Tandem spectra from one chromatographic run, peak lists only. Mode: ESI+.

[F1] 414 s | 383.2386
107.071: 100.00
187.025: 27.51
188.025: 7.13
303.289: 7.24
304.303: 12.02
357.235: 8.02
363.292: 9.47

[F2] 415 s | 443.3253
189.078: 18.79
201.158: 16.24
207.185: 15.73
213.181: 18.27
220.127: 16.75
287.184: 21.57
299.254: 11.67
305.100: 21.06
306.327: 19.54
334.233: 27.91
342.227: 15.23
353.891: 16.49
361.260: 19.54
364.355: 60.42
376.813: 17.00
377.226: 13.45
387.325: 20.31
396.383: 56.60
408.906: 15.23
410.373: 14.47
412.137: 16.49
420.244: 25.12
424.378: 100.00
424.804: 21.57
427.343: 18.79
436.211: 14.22
441.232: 17.52
441.304: 11.17

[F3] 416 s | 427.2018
199.950: 4.95
202.100: 2.29
235.088: 7.06
267.208: 4.77
291.887: 5.13
320.891: 8.98
330.875: 4.22
336.295: 5.04
344.886: 1.74
347.317: 13.01
391.023: 7.60
400.861: 6.32
409.191: 6.78
409.392: 6.60
410.395: 4.95
411.305: 4.13
411.332: 5.22
425.206: 4.49
425.285: 19.52
427.208: 100.00

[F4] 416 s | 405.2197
241.932: 6.54
272.154: 14.98
325.270: 100.00
326.253: 7.75
327.279: 9.47
339.201: 11.53
345.212: 14.28
377.324: 10.16
385.150: 8.95
385.296: 7.92
386.290: 10.16
386.313: 13.94
387.119: 10.85
388.873: 15.15
403.301: 10.85

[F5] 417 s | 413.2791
131.071: 3.39
185.123: 12.35
242.271: 3.59
247.248: 15.73
250.935: 20.52
279.081: 5.98
303.179: 9.16
311.281: 21.51
335.865: 16.14
343.105: 12.15
369.315: 12.74
375.298: 10.36
396.215: 5.18
397.317: 12.95
413.284: 100.00

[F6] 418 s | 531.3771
89.058: 47.25
97.098: 39.92
123.115: 30.40
133.087: 79.09
161.138: 45.40
177.109: 51.64
178.134: 38.08
195.129: 44.32
219.206: 29.66
232.135: 46.13
270.259: 45.78
281.242: 37.35
286.184: 30.02
303.180: 100.00
304.182: 34.42
311.292: 33.33
312.311: 31.49
316.689: 30.40
325.269: 39.54
366.329: 43.94
378.159: 31.49
382.761: 32.60
387.249: 69.95
394.225: 28.93
395.484: 33.33
403.214: 50.18
474.957: 30.40
495.383: 81.66

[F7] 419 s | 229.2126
95.085: 22.99
101.061: 7.17
149.114: 27.47
187.054: 32.25
212.936: 21.19
229.216: 100.00

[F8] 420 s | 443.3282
89.056: 2.44
117.091: 2.75
151.097: 2.58
157.086: 3.05
180.133: 2.31
203.089: 2.31
207.052: 2.68
241.118: 2.92
244.147: 3.29
248.111: 2.85
262.923: 2.68
299.260: 2.31
325.205: 2.07
327.206: 2.75
330.396: 4.51
347.322: 10.52
365.365: 1.97
391.817: 1.90
392.348: 2.21
406.968: 2.24
410.354: 4.86
410.384: 3.12
424.374: 7.60
425.374: 4.41
425.880: 2.44
426.396: 2.24
428.231: 2.51
443.332: 100.00

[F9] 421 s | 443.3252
90.096: 3.99
112.078: 4.28
146.102: 3.80
159.112: 4.61
173.094: 3.70
237.220: 3.46
273.012: 6.44
285.129: 4.61
297.263: 2.98
299.252: 3.27
306.875: 2.88
310.307: 3.17
327.875: 4.28
347.315: 12.98
348.328: 4.76
350.280: 3.27
354.830: 3.46
373.814: 2.74
407.823: 5.72
410.361: 5.38
424.325: 3.41
424.375: 16.82
425.389: 9.03
425.804: 3.08
428.717: 2.55
440.313: 3.36
441.307: 8.07
443.331: 100.00

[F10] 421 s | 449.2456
129.055: 5.81
133.049: 5.75
133.084: 5.20
181.107: 5.02
255.225: 4.96
255.284: 4.17
259.026: 5.75
260.151: 6.96
316.850: 4.17
350.862: 6.05
363.821: 6.84
369.297: 100.00
370.293: 17.54
388.296: 4.35

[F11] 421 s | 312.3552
232.077: 74.29
301.194: 100.00

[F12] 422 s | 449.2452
275.276: 4.06
317.293: 4.55
369.295: 100.00
370.299: 19.42
371.301: 6.70
392.934: 4.31
402.182: 5.14
408.864: 4.26
449.252: 8.22

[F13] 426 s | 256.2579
97.100: 68.04
99.113: 42.63
101.056: 19.67
121.100: 74.56
125.140: 63.11
134.101: 63.93
139.991: 40.97
140.116: 86.89
141.125: 81.15
149.132: 68.82
174.077: 15.57
185.128: 85.26
231.057: 37.70
237.212: 100.00

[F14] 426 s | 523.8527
89.059: 48.93
133.088: 31.20
147.103: 22.44
177.109: 39.75
195.168: 20.73
208.903: 20.08
210.117: 24.15
218.092: 18.59
255.232: 100.00
256.236: 29.91
257.243: 25.63
298.161: 28.00
330.233: 19.45
345.179: 18.59
350.896: 18.37
365.146: 20.94
371.828: 18.59
403.310: 19.23
474.295: 21.15
499.024: 20.08
506.817: 24.15
507.366: 21.36
507.485: 47.22
510.015: 39.75
515.342: 61.77
521.335: 18.59
522.322: 19.87
523.855: 64.94

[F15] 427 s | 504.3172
89.059: 5.05
103.073: 8.74
109.102: 5.10
133.084: 10.35
151.098: 5.05
177.102: 4.54
181.039: 4.39
197.232: 4.82
221.140: 8.60
254.139: 5.10
255.231: 100.00
256.235: 12.99
283.261: 6.14
313.270: 4.30
322.150: 4.30
330.716: 4.68
367.237: 4.30
398.867: 5.20
442.211: 4.35
493.351: 4.68
493.859: 4.54
501.315: 11.67
501.375: 5.76
501.826: 4.16
502.780: 4.25

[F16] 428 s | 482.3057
103.073: 28.54
113.058: 5.69
133.086: 14.27
135.115: 6.92
141.162: 6.63
147.098: 5.76
151.096: 4.25
177.104: 8.14
210.116: 5.98
255.231: 100.00
256.235: 15.20
256.271: 4.39
283.183: 10.09
359.378: 11.67
365.134: 8.50
405.257: 5.98
412.837: 7.06
444.939: 4.39
468.745: 5.47
480.315: 10.09
482.308: 70.02

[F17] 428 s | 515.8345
85.025: 6.04
89.060: 6.78
103.080: 10.44
104.084: 4.56
113.073: 5.51
114.136: 5.19
124.120: 4.98
131.069: 6.04
147.098: 8.74
153.065: 6.14
177.116: 9.53
197.228: 6.35
225.106: 6.78
248.954: 4.98
255.231: 100.00
256.231: 33.47
262.067: 8.26
309.271: 10.06
313.213: 5.77
411.286: 6.62
423.073: 4.77
435.370: 8.84
436.365: 9.06
447.232: 5.35
453.251: 5.46
490.309: 6.67
514.288: 6.20
515.838: 7.73

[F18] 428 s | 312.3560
133.083: 1.99
231.052: 2.15
245.108: 1.26
285.136: 1.64
293.217: 1.40
305.178: 1.34
312.360: 100.00

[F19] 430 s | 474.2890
99.081: 6.62
103.070: 10.79
159.028: 5.18
189.017: 5.50
195.114: 6.30
203.096: 5.93
211.206: 5.13
225.105: 4.91
239.130: 6.20
245.135: 4.59
255.229: 100.00
256.230: 17.52
257.236: 5.50
258.021: 5.66
281.243: 6.67
295.181: 6.04
350.256: 4.54
354.285: 5.40
391.340: 7.21
400.831: 4.91
415.225: 5.50
429.199: 5.24
432.235: 5.18
437.377: 4.70
455.328: 4.54
471.289: 6.41
471.814: 8.70
472.310: 6.25

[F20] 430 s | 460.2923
89.059: 7.18
177.112: 5.40
184.121: 8.55
188.947: 7.98
190.091: 6.29
211.201: 11.61
219.125: 7.02
221.139: 9.03
233.077: 8.95
255.232: 100.00
256.234: 15.16
262.037: 6.21
283.265: 5.00
312.864: 7.98
313.262: 6.05
314.210: 5.00
331.218: 5.08
350.114: 6.21
353.232: 6.45
381.194: 8.87
413.301: 5.56
415.374: 7.50
435.272: 7.26
438.764: 5.65
457.301: 6.37
457.348: 18.31
458.335: 18.14
460.293: 32.35

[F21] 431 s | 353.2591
101.060: 1.64
108.986: 1.80
123.116: 1.02
132.112: 1.96
140.106: 1.82
155.018: 1.90
199.022: 1.92
201.007: 2.04
217.028: 0.98
217.082: 1.88
229.058: 1.24
235.044: 1.76
249.075: 0.50
263.235: 1.92
271.042: 2.08
288.197: 2.17
309.129: 1.98
315.215: 1.32
329.202: 2.38
331.189: 2.04
331.293: 1.30
333.239: 1.46
334.198: 0.90
339.221: 0.98
353.264: 100.00

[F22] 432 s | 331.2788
95.085: 43.58
107.052: 23.36
109.105: 27.08
137.130: 19.09
165.162: 22.51
173.124: 27.64
233.213: 23.65
239.234: 33.91
240.236: 36.47
274.842: 23.36
276.259: 23.93
293.175: 20.23
313.178: 21.36
313.270: 100.00
314.274: 38.75
315.269: 78.08
317.196: 19.95
329.193: 22.51
331.280: 22.22

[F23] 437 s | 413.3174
133.090: 4.14
173.159: 11.01
213.051: 8.03
217.105: 9.33
223.017: 1.68
248.938: 9.97
264.219: 6.22
285.237: 7.64
287.196: 8.42
288.924: 6.74
289.203: 1.55
310.081: 12.05
338.170: 8.42
345.232: 7.51
355.272: 7.39
387.841: 7.12
397.343: 12.05
413.323: 100.00

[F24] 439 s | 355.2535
107.081: 45.93
109.098: 41.62
121.099: 30.04
135.115: 33.48
175.141: 65.24
195.142: 24.46
262.856: 24.03
265.254: 95.27
283.263: 38.21
302.964: 39.91
310.305: 37.78
319.386: 20.60
320.877: 39.91
337.207: 18.02
337.915: 27.91
338.861: 14.59
338.898: 23.18
339.285: 100.00
340.306: 39.91
352.873: 23.18
353.235: 20.60
353.296: 28.76

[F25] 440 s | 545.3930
151.052: 20.53
159.075: 20.00
255.234: 20.80
283.260: 100.00
284.265: 20.53
309.272: 24.81
310.281: 19.20
311.307: 21.06
332.169: 15.19
347.215: 15.47
356.074: 23.20
357.230: 25.32
371.163: 19.20
375.256: 23.46
387.313: 18.13
408.860: 22.13
421.249: 15.47
429.275: 19.20
431.319: 17.87
462.212: 21.60
468.801: 14.39
470.308: 14.13
500.232: 17.60
507.266: 23.72
509.994: 17.33
542.324: 19.47
543.378: 28.27
543.467: 20.00

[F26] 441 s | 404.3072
109.100: 28.95
133.102: 31.67
139.091: 34.84
140.041: 71.95
171.136: 34.84
173.133: 41.63
196.129: 100.00
238.990: 16.29
250.177: 62.45
251.905: 41.63
252.156: 21.72
265.200: 42.09
268.188: 62.91
310.789: 8.14
314.841: 38.01
334.953: 8.14
336.264: 34.40
337.254: 28.51
340.221: 21.26
347.198: 20.35
368.949: 43.44
388.779: 29.86
388.882: 29.86
394.213: 25.80
402.197: 14.93

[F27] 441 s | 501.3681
143.067: 47.49
200.926: 25.51
242.917: 27.99
245.138: 63.00
269.238: 39.00
283.262: 78.50
294.932: 29.50
297.275: 37.00
311.178: 24.00
389.847: 22.49
392.831: 49.49
399.330: 56.50
413.241: 40.00
414.177: 22.49
415.185: 14.50
416.238: 35.00
468.835: 46.52
471.030: 34.49
471.219: 26.51
493.808: 52.51
496.437: 42.50
498.367: 42.99
499.237: 50.00
499.328: 61.00
499.367: 45.50
501.373: 100.00

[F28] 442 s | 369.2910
196.954: 54.90
297.224: 68.65
303.854: 81.39
324.807: 77.45
352.978: 67.65
367.278: 100.00

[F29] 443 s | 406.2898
140.036: 100.00
140.079: 7.98
153.000: 8.37
195.121: 5.76
245.051: 13.35
255.896: 12.30
258.229: 10.08
311.809: 4.45
325.280: 5.63
354.215: 11.39
374.216: 13.48
386.901: 6.68
388.886: 8.77
391.344: 14.39
404.313: 8.90

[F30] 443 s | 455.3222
137.129: 31.85
166.052: 44.86
173.126: 21.98
241.194: 36.33
284.262: 46.65
328.933: 35.88
331.290: 29.15
365.143: 30.50
376.912: 39.01
381.269: 22.88
384.123: 11.66
391.786: 19.28
407.655: 8.52
417.274: 41.73
435.213: 21.09
452.299: 23.32
452.878: 18.83
453.317: 100.00

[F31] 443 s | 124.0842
123.090: 9.65
123.102: 13.31
124.034: 30.27
124.087: 100.00

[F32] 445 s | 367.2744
95.086: 65.80
158.108: 89.97
174.068: 90.80
179.016: 78.28
184.887: 62.48
195.024: 59.16
213.040: 83.33
272.876: 94.12
282.949: 69.99
332.776: 20.00
338.197: 26.66
343.172: 100.00
343.223: 44.16
344.255: 59.16

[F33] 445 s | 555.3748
117.087: 40.71
177.111: 45.53
188.098: 50.35
194.145: 41.38
202.106: 35.18
233.066: 51.73
250.914: 64.13
251.076: 45.53
256.231: 55.19
284.261: 40.71
285.277: 60.03
295.104: 37.95
301.159: 48.30
309.215: 79.35
311.293: 100.00
314.266: 60.03
327.224: 45.53
339.919: 59.34
346.229: 66.21
357.270: 36.56
378.306: 57.96
405.207: 45.53
417.080: 37.25
429.995: 66.21
465.131: 50.35
475.794: 57.26
488.767: 59.34
552.574: 75.20

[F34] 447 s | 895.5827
89.057: 10.94
133.089: 13.16
140.062: 13.16
311.282: 8.08
312.292: 6.66
328.301: 8.24
339.320: 19.49
382.975: 5.55
431.906: 8.24
450.273: 9.83
451.295: 8.87
452.857: 7.92
465.899: 9.35
633.931: 6.34
640.352: 4.44
722.671: 11.88
741.452: 13.16
742.269: 10.14
769.780: 11.41
779.186: 9.03
804.391: 12.04
853.481: 14.10
879.423: 9.03
883.858: 6.02
891.374: 9.03
892.074: 12.52
892.560: 16.48
895.592: 100.00

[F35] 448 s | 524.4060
93.070: 9.94
103.071: 23.91
131.087: 9.01
147.101: 7.76
162.989: 9.94
191.015: 10.25
193.892: 15.99
255.231: 100.00
281.122: 11.02
290.900: 9.31
297.273: 7.76
309.275: 13.51
318.940: 9.16
320.185: 11.80
324.872: 12.89
336.327: 17.24
340.886: 15.83
341.174: 8.23
426.238: 10.87
453.784: 7.76
460.760: 11.96
463.881: 8.07
486.018: 8.70
509.829: 8.39
510.376: 10.25
522.362: 7.14
522.392: 8.85
524.410: 92.38

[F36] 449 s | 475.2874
105.074: 39.67
148.968: 25.18
173.085: 22.89
213.047: 24.80
249.046: 27.09
251.050: 75.91
252.046: 25.95
277.958: 33.57
307.118: 81.67
308.114: 37.38
310.111: 20.60
310.281: 32.05
325.121: 28.24
331.181: 32.42
338.794: 22.89
347.885: 22.14
349.893: 46.92
361.349: 26.70
363.161: 78.20
363.818: 17.56
364.174: 24.03
365.160: 30.53
419.234: 100.00
437.739: 19.84
439.509: 16.41
457.370: 20.60
459.377: 27.47
473.268: 30.90

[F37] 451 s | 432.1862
149.023: 83.62
168.055: 42.79
184.046: 39.29
238.046: 52.74
247.245: 44.29
252.044: 36.33
258.028: 50.75
258.071: 36.33
260.923: 59.20
267.087: 34.82
270.010: 54.24
274.071: 44.29
276.016: 56.24
300.030: 35.82
301.046: 100.00
302.041: 50.75
304.056: 58.23
314.840: 32.83
315.270: 41.28
330.077: 33.34
331.085: 34.82
332.110: 40.31
349.102: 38.32
387.010: 44.78
403.152: 55.71
411.288: 40.31
414.877: 34.34
427.103: 46.77

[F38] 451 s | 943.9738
177.111: 56.03
374.899: 40.42
382.193: 42.53
391.219: 35.44
442.350: 61.69
481.354: 54.60
506.338: 50.34
511.327: 74.43
517.316: 57.43
555.007: 46.08
564.661: 36.88
625.477: 35.44
631.465: 51.77
676.470: 39.70
721.409: 38.99
736.305: 36.16
749.648: 56.03
760.508: 38.29
768.505: 35.44
811.592: 47.51
852.760: 46.08
866.539: 62.41
885.590: 51.05
900.497: 52.49
906.807: 65.23
909.617: 34.75
937.447: 70.89
940.640: 100.00

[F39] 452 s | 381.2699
109.101: 81.01
161.129: 59.50
208.111: 47.12
256.915: 61.14
304.809: 18.18
365.324: 66.14
379.340: 100.00

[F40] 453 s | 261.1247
174.057: 100.00
184.101: 39.80

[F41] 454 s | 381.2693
181.094: 6.71
210.143: 11.60
220.131: 2.97
379.327: 9.39
381.272: 100.00

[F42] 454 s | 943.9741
87.046: 6.76
392.300: 5.58
422.979: 6.03
431.781: 6.58
510.796: 3.29
567.341: 5.12
575.347: 10.88
589.416: 3.84
626.255: 4.93
642.847: 7.77
659.393: 2.93
664.557: 4.11
676.280: 6.49
677.210: 5.67
803.521: 1.19
805.298: 4.48
826.691: 4.21
862.595: 5.03
867.578: 4.30
878.621: 1.55
906.581: 3.75
911.463: 4.39
915.723: 8.50
933.444: 8.41
940.660: 1.83
941.597: 5.12
942.199: 6.49
943.987: 100.00

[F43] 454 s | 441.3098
95.083: 29.43
121.103: 32.00
195.093: 24.29
207.010: 5.14
220.936: 21.15
238.888: 18.57
240.233: 9.72
274.086: 9.72
285.105: 22.58
352.181: 12.58
362.786: 36.30
369.219: 15.71
381.309: 19.43
423.350: 29.43
425.332: 16.57
428.912: 8.57
439.314: 100.00
439.389: 18.86

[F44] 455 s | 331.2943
97.100: 13.12
139.144: 6.21
159.118: 12.41
171.845: 2.54
234.821: 8.04
266.930: 9.45
271.147: 12.98
272.877: 6.91
276.203: 13.40
291.260: 1.55
313.197: 11.29
329.189: 9.73
331.299: 100.00

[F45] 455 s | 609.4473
117.087: 32.50
177.113: 37.50
209.135: 36.67
238.163: 39.58
283.267: 100.00
284.970: 12.92
297.274: 34.16
299.295: 20.42
307.259: 32.50
311.296: 25.00
339.344: 23.75
350.889: 23.33
377.018: 32.91
386.781: 26.25
429.729: 17.50
435.946: 31.67
436.175: 37.50
452.791: 16.66
494.709: 20.42
528.346: 25.00
539.289: 13.33
544.389: 16.25
551.438: 27.08
569.346: 22.08
594.025: 17.50
606.915: 29.59
607.431: 22.08
609.451: 44.58

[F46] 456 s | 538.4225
81.067: 7.48
89.058: 5.55
264.238: 5.98
283.261: 100.00
284.264: 52.69
285.267: 6.27
295.139: 5.13
299.067: 5.91
303.031: 8.05
309.274: 6.05
371.098: 4.70
373.098: 10.61
374.086: 4.84
409.817: 7.90
425.878: 6.70
454.144: 5.48
456.195: 4.42
473.120: 4.27
499.394: 4.35
521.142: 5.20
521.411: 29.98
521.831: 6.27
522.417: 9.55
536.378: 5.13
536.417: 7.34

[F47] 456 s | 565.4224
90.973: 23.74
175.135: 20.18
177.113: 16.92
188.100: 27.00
283.260: 100.00
291.249: 27.91
311.305: 18.69
319.917: 24.63
328.956: 10.39
331.226: 12.76
347.203: 23.14
363.296: 9.50
406.783: 32.64
406.815: 17.50
417.124: 10.09
450.235: 19.29
499.369: 34.72
500.551: 5.94
531.340: 15.72
532.210: 14.54
560.071: 16.32
563.133: 31.45
563.374: 17.21
565.415: 17.81

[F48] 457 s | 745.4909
93.073: 63.80
197.100: 70.69
209.080: 59.51
219.170: 75.87
251.038: 49.15
281.258: 53.48
311.290: 54.33
329.163: 55.18
346.234: 35.34
351.312: 66.39
363.935: 62.95
416.258: 44.85
435.313: 56.03
490.745: 46.56
503.305: 50.89
547.827: 79.34
623.099: 49.15
685.447: 68.13
686.413: 56.92
700.864: 61.21
729.685: 56.92
736.455: 62.95
741.669: 34.49
742.536: 43.97
742.677: 62.07
743.177: 100.00
743.454: 60.36
743.523: 52.59

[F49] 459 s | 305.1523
93.068: 94.27
149.057: 89.58
180.916: 38.67
250.887: 79.21
263.898: 100.00
289.183: 25.46

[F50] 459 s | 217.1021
148.930: 14.40
175.975: 9.12
193.961: 7.84
199.023: 4.32
217.106: 100.00

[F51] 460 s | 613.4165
95.083: 60.47
137.109: 67.20
143.084: 63.00
265.188: 68.03
284.260: 73.92
292.232: 61.34
299.262: 59.64
312.274: 72.26
314.246: 96.60
331.170: 100.00
375.178: 31.08
400.315: 78.16
469.354: 71.39
474.270: 47.88
480.847: 52.91
482.259: 27.72
500.369: 52.08
514.054: 37.79
547.692: 45.35
553.315: 43.69
557.779: 40.33
561.353: 66.36
587.365: 84.81
594.752: 91.53
610.417: 54.61
611.455: 95.77

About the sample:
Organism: Homo sapiens
MS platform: maXis
Study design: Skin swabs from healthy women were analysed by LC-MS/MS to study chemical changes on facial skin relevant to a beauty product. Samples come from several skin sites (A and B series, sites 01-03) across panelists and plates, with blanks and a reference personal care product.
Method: C18 reverse phase, ESI positive, maXis
Clinical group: healthy
Extract: ethanol-water 1:1
Material: facial skin swab
Project: Shiseido skin samples
MassIVE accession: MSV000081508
